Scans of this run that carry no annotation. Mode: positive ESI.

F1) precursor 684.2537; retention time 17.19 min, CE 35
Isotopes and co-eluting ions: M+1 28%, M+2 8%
strong (>30%): 487.2675 504.8884 523.1341
medium (5-30%): 342.9616 527.2684

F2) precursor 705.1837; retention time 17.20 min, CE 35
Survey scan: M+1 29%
strong (>30%): 543.1666 544.2640
weak (<5%): 525.5820 541.0042

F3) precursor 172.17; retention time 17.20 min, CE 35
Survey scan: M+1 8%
strong (>30%): 131.0125
medium (5-30%): 71.9715 112.8857 115.8510 125.9095 154.0497

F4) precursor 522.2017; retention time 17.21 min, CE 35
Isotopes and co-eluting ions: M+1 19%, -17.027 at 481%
strong (>30%): 324.7885 342.8302 504.3995
medium (5-30%): 288.8588 410.2467 463.5100 481.0146 487.2166
weak (<5%): 163.1125 263.7188 417.7751 505.1929

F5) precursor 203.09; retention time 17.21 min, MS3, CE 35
strong (>30%): 96.4268

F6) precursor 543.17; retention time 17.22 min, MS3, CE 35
strong (>30%): 150.2345

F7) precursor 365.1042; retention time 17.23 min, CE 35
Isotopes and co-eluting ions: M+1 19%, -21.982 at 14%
strong (>30%): 184.9900 203.0662
weak (<5%): 135.0833 217.0083 218.0619 302.3241 346.9317

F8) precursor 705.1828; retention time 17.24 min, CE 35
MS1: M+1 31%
strong (>30%): 543.1861 544.2751
weak (<5%): 545.2261

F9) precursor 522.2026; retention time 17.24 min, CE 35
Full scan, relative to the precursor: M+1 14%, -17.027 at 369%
strong (>30%): 324.9236 342.8107 486.7429 504.3550
medium (5-30%): 162.8324 475.8225 502.8971 505.1662
weak (<5%): 306.8647 340.3183 434.9661

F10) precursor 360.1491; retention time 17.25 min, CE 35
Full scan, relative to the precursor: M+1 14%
strong (>30%): 280.1084
medium (5-30%): 270.9288 325.8471 342.8525 343.9341
weak (<5%): 144.8742 162.8446 199.0914 239.8964 250.0476 289.8912 301.0500 337.8953 352.0323

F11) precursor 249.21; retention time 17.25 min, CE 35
strong (>30%): 172.9975
medium (5-30%): 174.8077 193.0345 230.9729
weak (<5%): 100.9036 132.9857 144.8676 159.0381 203.1025 231.8723 239.9113

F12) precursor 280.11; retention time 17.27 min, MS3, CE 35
strong (>30%): 220.0263 271.0025
medium (5-30%): 199.0829 235.0222 250.0517 262.0725
weak (<5%): 73.5190 127.0094 163.0601 216.9852 221.7125 251.0872 252.9937 266.1172

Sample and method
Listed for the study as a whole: food metagenome, blank sample
Acquired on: LTQ-FT (Thermo Fisher Scientific)
Sample: organism: food metagenome; food: Tofu
Title: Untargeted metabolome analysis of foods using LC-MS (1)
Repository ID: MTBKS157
